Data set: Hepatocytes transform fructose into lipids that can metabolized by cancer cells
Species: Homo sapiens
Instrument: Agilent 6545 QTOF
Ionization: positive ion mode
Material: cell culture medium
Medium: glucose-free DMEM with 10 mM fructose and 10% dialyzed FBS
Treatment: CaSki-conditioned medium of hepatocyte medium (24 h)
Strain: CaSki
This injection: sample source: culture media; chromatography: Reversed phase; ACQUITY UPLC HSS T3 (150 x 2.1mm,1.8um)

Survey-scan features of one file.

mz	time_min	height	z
672.4	22.64	2.9e2	-
284.3	22.65	3.8e2	-
849.5	22.66	2.6e2	-
980.6	22.67	3.0e2	-
744.5	22.67	3.4e2	-
748.5	22.68	4.4e2	-
722.5	22.68	2.8e2	-
634.5	22.72	3.0e2	-
733.6	22.73	2.9e2	-
216.9	22.75	3.6e2	-
288.9	22.75	2.6e2	-
767.7	22.77	7.1e2	-
744.5	22.78	3.5e2	-
297.2	22.79	4.3e2	-
369.4	22.79	3.8e2	-
722.5	22.79	3.6e2	-
788.5	22.87	3.3e2	-
1054.3	22.88	7.1e2	-
515.4	22.88	3.6e2	-
792.6	22.90	3.9e2	-
257.1	22.91	2.8e2	-
812.6	22.92	4.7e2	-
864.5	22.92	4.0e2	-
813.6	22.92	4.0e2	-
663.5	22.92	3.4e2	-
227.0	22.92	3.1e2	-
788.5	22.96	2.8e2	-
367.3	23.01	2.7e2	-
663.5	23.03	3.0e2	-
722.5	23.05	3.3e2	-
864.5	23.06	3.0e2	-
805.5	23.07	2.9e2	-
482.4	23.07	2.4e2	-
225.2	23.08	3.7e2	-
478.4	23.09	3.7e2	-
227.0	23.10	3.8e2	-
918.7	23.11	5.9e2	-
920.8	23.14	5.8e2	1
1128.3	23.15	6.3e2	-
744.5	23.15	2.8e2	-
1129.3	23.16	7.2e2	1
925.7	23.16	5.1e2	1
919.7	23.16	4.0e2	-
932.8	23.17	3.8e2	1
371.2	23.18	3.2e2	-
1132.3	23.18	2.8e2	-
687.6	23.19	6.4e2	-
792.6	23.19	3.6e2	-
753.7	23.20	5.9e2	-
836.6	23.20	3.4e2	-
672.4	23.20	2.7e2	-
369.4	23.21	4.5e2	-
705.6	23.23	6.4e2	1
700.6	23.24	4.3e2	-
770.7	23.26	5.4e2	-
227.0	23.26	3.7e2	-
663.5	23.27	2.5e2	-
515.4	23.30	4.4e2	-
716.4	23.30	4.2e2	-
864.5	23.30	2.9e2	-
901.7	23.31	5.3e2	-
820.7	23.31	4.5e2	-
799.7	23.31	3.4e2	-
794.7	23.32	6.1e2	-
896.8	23.33	7.2e2	1
825.7	23.35	4.4e2	-
890.8	23.35	3.7e2	-
792.6	23.36	2.9e2	-
820.7	23.37	5.9e2	1
851.7	23.39	3.9e2	-
908.5	23.39	2.6e2	-
846.8	23.40	7.4e2	1
526.4	23.40	3.5e2	-
1202.3	23.40	4.6e2	1
782.7	23.40	3.4e2	-
916.8	23.40	2.9e2	-
1229.3	23.41	6.2e2	-
1233.3	23.41	4.4e2	-
700.4	23.41	3.0e2	-
877.7	23.44	5.6e2	1
788.5	23.44	2.9e2	-
873.8	23.45	5.9e2	-
899.8	23.45	4.5e2	-
678.5	23.45	2.6e2	-
903.7	23.45	4.0e2	-
893.5	23.47	3.0e2	-
896.8	23.48	5.4e2	-
927.7	23.48	4.7e2	1
936.6	23.48	4.3e2	-
808.7	23.51	4.2e2	-
792.6	23.52	3.9e2	-
834.8	23.53	4.3e2	1
908.6	23.54	3.2e2	-
1303.4	23.58	6.6e2	1
440.4	23.58	4.2e2	-
1278.4	23.59	5.3e2	1
1276.4	23.60	3.7e2	-
924.8	23.60	4.4e2	1
722.5	23.60	3.5e2	-
980.6	23.60	3.0e2	-
526.4	23.60	3.0e2	-
898.8	23.61	7.1e2	1
903.7	23.62	4.5e2	1
663.5	23.62	2.9e2	-
872.8	23.63	4.0e2	-
866.8	23.63	3.4e2	-
968.9	23.64	4.0e2	-
820.5	23.64	2.7e2	-
788.5	23.64	2.9e2	-
796.7	23.65	6.6e2	1
1145.0	23.65	5.2e2	-
744.5	23.66	3.4e2	-
827.7	23.67	7.4e2	1
1157.0	23.67	7.0e2	1
529.4	23.67	4.5e2	-
906.8	23.67	3.8e2	-
700.4	23.67	3.8e2	-
716.6	23.68	4.3e2	-
1055.9	23.68	3.4e2	-
952.6	23.68	3.2e2	-
836.6	23.68	3.0e2	-
880.7	23.69	3.5e2	-
932.9	23.71	5.1e2	1
761.5	23.71	2.7e2	-
908.6	23.72	2.6e2	-
958.9	23.73	5.4e2	-
515.4	23.74	6.7e2	-
482.4	23.74	3.5e2	-
440.4	23.74	3.8e2	-
905.8	23.75	3.5e2	-
980.6	23.75	2.9e2	-
952.6	23.75	2.5e2	-
900.8	23.76	6.7e2	-
901.8	23.76	6.5e2	-
1351.4	23.76	3.6e2	1
970.9	23.76	3.2e2	-
1378.4	23.78	5.3e2	1
766.5	23.79	3.2e2	-
836.6	23.79	3.1e2	-
478.4	23.80	4.6e2	-
716.6	23.81	3.4e2	-
257.1	23.81	3.3e2	-
810.7	23.83	2.6e2	-
836.8	23.84	5.6e2	-
906.8	23.84	3.5e2	-
371.2	23.84	3.0e2	-
837.8	23.84	5.0e2	-
862.8	23.85	5.2e2	1
932.9	23.86	3.0e2	-
634.5	23.87	2.9e2	-
515.4	23.88	6.0e2	-
482.4	23.89	3.1e2	-
211.2	23.89	4.4e2	-
722.5	23.90	2.7e2	-
1454.4	23.91	4.3e2	1
1451.4	23.93	3.7e2	1
678.5	23.94	4.0e2	-
792.6	23.96	4.1e2	-
744.5	23.96	2.7e2	-
688.6	23.97	4.8e2	-
908.8	23.98	2.8e2	-
934.9	23.98	7.0e2	1
894.8	23.98	5.7e2	-
700.4	23.98	3.0e2	-
765.6	23.99	6.2e2	-
482.4	23.99	3.9e2	-
960.9	24.00	6.6e2	1
529.4	24.00	4.9e2	-
478.4	24.00	4.3e2	-
980.6	24.01	3.3e2	-
972.9	24.02	6.3e2	1
895.9	24.02	3.8e2	-
907.8	24.02	3.6e2	-
820.5	24.03	3.2e2	-
656.4	24.03	2.6e2	-
1527.4	24.07	3.5e2	1
719.6	24.09	5.8e2	-
529.4	24.12	4.4e2	-
908.6	24.12	3.2e2	-
820.5	24.12	2.8e2	-
864.7	24.13	4.1e2	-
744.5	24.13	3.2e2	-
663.5	24.15	2.9e2	-
792.6	24.16	3.5e2	-
890.8	24.16	3.0e2	-
1601.4	24.17	3.3e2	-
526.4	24.19	3.8e2	-
980.6	24.19	3.4e2	-
678.5	24.21	3.0e2	-
590.4	24.22	2.6e2	-
810.6	24.23	2.7e2	-
836.6	24.23	2.9e2	-
864.5	24.24	3.1e2	-
744.5	24.25	2.9e2	-
805.5	24.26	2.8e2	-
922.9	24.27	4.3e2	1
962.9	24.28	4.1e2	-
883.8	24.28	3.7e2	-
711.5	24.28	3.1e2	-
852.8	24.28	5.7e2	-
